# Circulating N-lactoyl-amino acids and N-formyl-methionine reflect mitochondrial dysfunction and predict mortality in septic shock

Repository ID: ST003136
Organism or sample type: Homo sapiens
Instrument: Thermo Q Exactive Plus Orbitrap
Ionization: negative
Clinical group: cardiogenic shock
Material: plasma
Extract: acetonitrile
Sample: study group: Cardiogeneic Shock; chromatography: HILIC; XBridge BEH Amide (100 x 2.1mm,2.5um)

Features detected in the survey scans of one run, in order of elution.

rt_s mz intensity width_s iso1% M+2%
228 143.131 9.2e4 6 - -
228 631.241 8.1e4 6 - -
228 171.832 8.0e4 18 - -
228 159.939 7.8e4 5 - -
228 208.062 7.1e4 11 - -
228 187.121 6.8e4 5 - -
228 327.163 6.7e4 5 - -
228 303.002 6.2e4 11 - -
228 95.953 6.1e4 15 - -
228 405.106 6.0e4 9 - -
228 118.041 6.0e4 22 - -
228 314.151 5.9e4 12 - -
228 187.061 5.7e4 20 - -
228 244.041 4.9e4 5 - -
228 177.041 4.9e4 10 - -
228 236.928 4.8e4 15 - -
228 221.971 4.3e4 9 - -
228 144.870 3.9e4 15 - -
228 291.083 3.6e4 7 - -
228 112.955 3.5e4 11 - -
228 88.041 3.4e4 15 - -
229 135.895 5.4e5 15 - -
229 100.023 4.7e5 6 - -
229 281.108 4.6e5 15 16 -
229 144.013 2.9e5 6 - -
229 309.652 1.6e5 9 - -
229 195.906 1.3e5 15 - -
229 238.913 1.2e5 6 - -
229 167.837 1.1e5 19 - -
229 300.629 1.1e5 6 - -
229 273.146 9.5e4 6 - -
229 117.929 7.6e4 11 - -
229 227.104 7.2e4 5 - -
229 229.119 6.0e4 6 - -
229 132.946 5.8e4 38 - -
229 344.157 5.3e4 16 - -
229 173.968 4.8e4 20 - -
229 130.889 4.5e4 15 - -
229 179.056 4.5e4 9 - -
229 236.102 3.5e4 6 - -
229 112.004 2.4e4 14 - -
231 336.073 5.5e5 6 16 -
231 224.028 4.0e5 9 - -
231 220.971 3.9e5 12 - -
231 345.165 2.3e5 6 35 -
231 539.250 2.0e5 6 - -
231 193.035 1.7e5 6 - -
231 157.037 1.4e5 15 - -
231 222.968 1.4e5 16 - -
231 289.637 1.3e5 6 - -
231 242.044 1.2e5 9 - -
231 181.073 1.2e5 14 - -
231 166.984 1.1e5 18 - -
231 220.062 1.1e5 7 - -
231 251.945 1.1e5 15 - -
231 262.039 9.7e4 6 - -
231 343.995 9.5e4 11 - -
231 121.051 7.8e4 7 - -
231 233.084 6.7e4 7 - -
231 275.036 6.7e4 19 - -
231 601.177 6.4e4 7 - -
231 296.644 6.4e4 11 - -
231 156.044 6.3e4 14 - -
231 144.103 5.6e4 9 - -
231 251.097 5.4e4 11 - -
231 398.105 5.0e4 18 - -
231 308.644 4.9e4 10 - -
231 175.025 4.3e4 21 - -
231 259.113 4.2e4 5 - -
231 236.953 4.1e4 14 - -
231 324.945 3.8e4 13 - -
231 199.007 3.7e4 18 - -
231 271.041 3.6e4 18 - -
231 127.948 3.3e4 7 - -
232 150.887 5.8e5 19 - -
232 276.978 5.2e5 13 - -
232 158.021 4.5e5 15 12 -
232 267.074 4.5e5 6 - -
232 115.015 3.9e5 16 - -
232 219.037 3.9e5 9 - -
232 294.994 3.2e5 11 - -
232 166.835 3.2e5 12 - -
232 627.375 3.1e5 5 35 -
232 303.050 2.6e5 6 - -
232 191.083 2.2e5 5 17 -
232 278.975 1.9e5 14 - -
232 231.028 1.8e5 14 - -
232 200.986 1.5e5 15 - -
232 371.105 1.5e5 12 - -
232 147.047 1.4e5 7 - -
232 131.071 1.3e5 7 - -
232 329.923 1.3e5 13 - -
232 221.035 1.2e5 7 - -
232 275.982 1.2e5 15 - -
232 168.832 1.2e5 14 - -
232 195.089 9.5e4 15 - -
232 128.999 9.5e4 9 - -
232 229.048 9.4e4 7 - -
232 277.978 9.3e4 13 - -
232 140.913 9.1e4 10 - -
232 342.734 8.3e4 13 - -
232 305.047 7.9e4 6 - -
232 293.997 7.8e4 10 - -
232 237.066 7.8e4 6 - -
232 279.039 7.3e4 18 - -
232 195.053 7.2e4 5 - -
232 226.023 7.2e4 7 - -
232 161.842 7.1e4 15 - -
232 134.047 6.8e4 85 - -
232 373.102 6.8e4 14 - -
232 265.038 6.8e4 11 - -
232 222.991 6.5e4 11 - -
232 307.119 6.4e4 6 - -
232 114.031 5.7e4 15 - -
232 300.068 5.4e4 15 - -
232 130.996 5.4e4 10 - -
232 279.093 5.2e4 9 - -
232 214.997 5.1e4 25 - -
232 237.003 4.8e4 14 - -
232 509.276 4.7e4 10 - -
232 231.045 4.5e4 6 - -
232 288.770 4.4e4 11 - -
232 136.052 4.1e4 20 - -
232 346.118 3.8e4 10 - -
232 113.061 3.7e4 30 - -
232 148.040 3.5e4 19 - -
232 123.056 3.3e4 15 - -
232 346.728 2.9e4 9 - -
233 270.798 4.3e5 15 - -
233 210.842 4.2e5 15 - -
233 208.845 3.0e5 15 - -
233 98.949 2.4e5 20 - -
233 212.840 2.2e5 18 - -
233 332.916 2.2e5 13 18 -
233 235.069 1.9e5 7 - -
233 186.077 1.5e5 10 - -
233 476.183 1.4e5 15 29 -
233 157.028 1.4e5 7 - -
233 286.772 1.2e5 16 - -
233 191.067 1.1e5 9 - -
233 561.247 1.1e5 5 - -
233 170.833 1.1e5 18 - -
233 283.637 1.0e5 8 - -
233 173.057 9.9e4 13 - -
233 399.166 9.3e4 4 - -
233 148.991 9.3e4 11 - -
233 225.113 8.4e4 5 - -
233 176.961 7.8e4 14 - -
233 226.817 7.6e4 14 - -
233 165.837 6.8e4 15 - -
233 155.046 6.5e4 11 - -
233 168.858 6.1e4 16 - -
233 159.845 5.7e4 16 - -
233 142.087 5.7e4 9 - -
233 442.677 5.7e4 11 - -
233 233.025 5.6e4 14 - -
233 214.837 5.2e4 15 - -
233 327.077 4.9e4 14 - -
233 337.041 4.8e4 13 - -
233 228.814 4.6e4 11 - -
233 458.651 4.3e4 10 - -
233 613.179 3.7e4 13 - -
233 340.737 3.6e4 10 - -
233 122.976 3.5e4 18 - -
233 130.087 3.5e4 16 - -
235 525.271 5.1e5 6 30 -
235 84.951 3.6e5 19 - -
235 119.947 3.2e5 16 - -
235 173.004 3.0e5 11 - -
235 87.045 3.0e5 9 - -
235 98.967 2.8e5 21 - -
235 154.881 2.1e5 18 - -
235 130.957 2.1e5 11 - -
235 284.775 1.7e5 15 - -
235 241.145 1.6e5 6 - -
235 293.176 1.6e5 14 22 -
235 272.795 1.4e5 16 - -
235 189.034 1.3e5 5 - -
235 175.001 1.2e5 11 - -
235 282.778 1.1e5 15 - -
235 100.946 9.5e4 18 - -
235 132.954 8.8e4 10 - -
235 386.716 8.5e4 14 - -
235 329.153 8.2e4 11 - -
235 251.129 8.2e4 8 - -
235 168.836 6.7e4 18 - -
235 444.674 6.3e4 13 - -
235 344.731 6.2e4 14 - -
235 166.861 5.6e4 18 - -
235 217.012 3.2e4 14 - -
235 258.099 3.0e4 5 - -
235 155.866 2.5e4 9 - -
236 97.041 4.8e5 137 - -
236 225.063 3.0e5 6 - -
236 99.045 2.5e5 6 - -
236 229.145 1.1e5 6 - -
236 386.100 1.1e5 5 - -
236 210.067 1.1e5 5 - -
236 78.919 6.5e4 15 - -
236 224.819 5.5e4 13 - -
236 261.088 5.4e4 5 - -
236 143.035 4.8e4 5 - -
236 132.013 4.4e4 5 - -
236 231.065 3.7e4 5 - -
236 170.046 3.2e4 8 - -
236 156.001 3.2e4 10 - -
236 274.792 3.1e4 9 - -
237 330.919 5.1e5 13 23 -
237 201.054 4.3e5 9 - -
237 266.804 4.1e5 16 - -
237 160.062 3.5e5 5 - -
237 203.051 1.4e5 9 - -
237 215.068 1.4e5 10 - -
237 324.763 1.1e5 14 - -
237 330.754 7.4e4 13 - -
237 184.062 6.3e4 5 - -
237 172.830 5.8e4 19 - -
237 269.051 5.4e4 9 - -
237 460.648 4.9e4 10 - -
237 325.081 4.9e4 8 - -
237 400.692 4.8e4 11 - -
237 273.092 4.6e4 13 - -
237 446.671 4.6e4 11 - -
237 157.062 4.2e4 27 - -
237 504.630 3.6e4 9 - -
237 88.041 3.1e4 8 - -
237 135.020 3.1e4 9 - -
237 171.078 3.0e4 6 - -
237 127.040 2.9e4 9 - -
237 313.909 2.8e4 5 - -
238 80.965 2.4e5 6 - -
238 326.760 1.8e5 13 - -
238 328.757 1.5e5 14 - -
238 326.089 1.5e5 5 - -
238 110.976 1.3e5 5 - -
238 232.976 1.2e5 5 - -
238 121.944 9.8e4 29 - -
238 384.719 9.0e4 13 - -
238 138.924 5.8e4 5 - -
238 388.713 5.1e4 11 - -
238 502.633 4.7e4 10 - -
238 203.056 4.3e4 5 - -
238 402.689 4.2e4 11 - -
238 382.721 4.2e4 10 - -
238 159.066 3.2e4 9 - -
238 518.607 3.0e4 6 - -
238 562.588 2.8e4 8 - -
238 141.011 2.7e4 8 - -
238 404.687 2.6e4 9 - -
238 520.604 2.5e4 6 - -
240 300.040 4.6e5 8 - -
240 143.021 3.6e4 10 - -
240 560.592 3.0e4 8 - -
240 171.020 2.6e4 9 - -
240 116.072 2.5e4 6 - -
241 209.013 1.1e5 5 - -
241 185.022 5.5e4 10 - -
241 164.035 5.2e4 5 - -
241 74.962 4.8e4 6 - -
241 443.157 4.5e4 5 - -
241 172.958 3.2e4 9 - -
242 133.051 2.9e5 7 - -
242 273.107 2.5e5 6 30 -
242 127.001 1.1e5 16 - -
243 243.018 4.8e5 6 - -
243 165.019 4.6e5 6 - -
243 239.059 3.2e5 7 - -
243 188.056 2.9e5 8 - -
243 116.051 2.9e5 6 - -
243 303.012 2.5e5 12 - -
243 147.030 2.4e5 13 - -
243 327.652 1.7e5 8 - -
243 216.981 1.4e5 4 - -
243 436.914 1.4e5 8 - -
243 231.077 1.1e5 4 - -
243 212.969 6.0e4 5 - -
245 319.000 4.9e5 7 - -
245 277.015 3.4e5 7 - -
245 320.997 2.7e5 7 - -
245 378.955 2.3e5 7 - -
245 270.976 2.1e5 11 - -
245 273.986 1.5e5 6 - -
245 363.074 1.4e5 8 - -
245 434.917 1.2e5 6 - -
245 235.045 1.2e5 7 - -
245 380.953 9.9e4 6 - -
245 220.976 9.7e4 6 - -
245 291.000 8.5e4 9 - -
245 394.929 8.4e4 5 - -
245 438.911 8.1e4 8 - -
245 192.998 6.8e4 11 - -
246 118.030 4.2e5 7 - -
246 277.074 3.8e5 9 - -
246 288.986 2.5e5 13 - -
246 146.983 2.3e5 9 - -
246 376.958 2.0e5 8 - -
246 149.993 1.9e5 9 - -
246 72.993 1.8e5 6 - -
246 128.011 1.0e5 6 - -
246 279.012 9.8e4 8 - -
246 494.872 9.6e4 9 - -
246 285.086 8.9e4 7 - -
246 342.066 7.6e4 8 - -
246 125.001 6.6e4 8 - -
246 269.979 5.7e4 13 - -
247 174.038 5.8e5 12 - -
247 93.039 5.8e5 7 - -
247 71.014 5.4e5 7 - -
247 424.151 4.7e5 7 - -
247 427.161 4.5e5 6 - -
247 74.024 4.5e5 7 - -
247 115.020 4.2e5 9 - -
247 197.808 3.9e5 13 - -
247 262.986 3.6e5 9 - -
247 185.076 3.6e5 7 - -
247 296.043 2.7e5 3 - -
247 195.811 2.5e5 14 - -
247 280.083 2.2e5 9 - -
247 281.085 2.0e5 8 - -
247 334.119 1.8e5 7 - -
247 196.048 1.7e5 6 - -
247 199.805 1.7e5 13 - -
247 367.151 1.6e5 7 - -
247 195.066 1.5e5 8 - -
247 114.024 1.4e5 9 - -
247 276.077 1.3e5 6 - -
247 147.066 1.2e5 6 - -
247 220.022 1.1e5 6 - -
247 399.114 1.1e5 9 - -
247 279.088 1.0e5 7 - -
247 74.025 1.0e5 25 - -
247 191.060 9.5e4 8 - -
247 80.917 7.2e4 28 - -
247 233.155 6.0e4 14 - -
247 250.073 5.0e4 11 - -
248 207.058 4.2e5 7 - -
248 209.067 3.6e5 7 - -
248 356.070 3.5e5 9 - -
248 328.140 2.2e5 7 - -
248 351.110 2.0e5 7 - -
248 176.002 1.5e5 6 - -
248 311.082 1.3e5 11 - -
248 143.071 1.3e5 82 - -
248 225.022 1.3e5 6 - -
248 148.980 9.5e4 9 - -
248 305.009 8.0e4 11 - -
248 132.027 7.4e4 7 - -
248 402.124 6.4e4 9 - -
249 147.045 4.6e5 7 - -
249 202.068 3.2e5 5 - -
249 117.056 3.0e5 9 - -
249 359.081 2.8e5 8 - -
249 205.078 2.5e5 6 - -
249 203.072 1.5e5 14 - -
249 284.095 1.3e5 8 - -
249 246.075 1.1e5 6 - -
249 160.040 7.7e4 12 - -
250 487.089 1.4e5 5 - -
250 328.757 7.3e4 8 - -
250 324.763 6.7e4 6 - -
250 330.754 5.8e4 6 - -
250 214.997 4.7e4 7 - -
252 291.996 2.2e5 13 - -
252 427.115 5.3e4 6 - -
252 247.063 4.8e4 6 - -
252 226.817 3.2e4 5 - -
252 234.887 3.1e4 23 - -
253 249.136 1.3e5 6 - -
253 144.046 1.0e5 29 - -
253 371.056 7.8e4 6 - -
253 281.249 6.0e4 32 - -
253 674.322 3.9e4 6 - -
253 173.004 3.5e4 26 - -
253 331.033 3.4e4 5 - -
253 300.068 2.4e4 7 - -
254 116.072 1.9e5 6 - -
254 133.051 1.7e5 7 - -
254 200.061 1.7e5 11 - -
254 146.966 1.6e5 10 - -
254 221.006 1.2e5 7 - -
254 336.657 9.8e4 7 61 -
254 338.088 8.9e4 5 - -
254 159.077 7.0e4 4 - -
254 218.049 6.3e4 5 - -
254 174.017 5.8e4 5 - -
254 330.919 5.5e4 5 - -
254 172.830 5.4e4 20 - -
254 263.104 4.7e4 7 - -
254 167.837 3.7e4 9 - -
254 250.835 3.7e4 7 - -
254 236.953 3.4e4 25 - -
254 610.360 3.3e4 6 - -
254 139.015 3.3e4 27 - -
254 122.036 3.0e4 33 - -
254 160.842 2.8e4 8 - -
254 232.890 2.5e4 5 - -
255 208.935 4.5e5 7 - -
255 223.097 3.1e5 6 - -
255 212.091 2.3e5 7 - -
255 210.932 2.1e5 7 - -
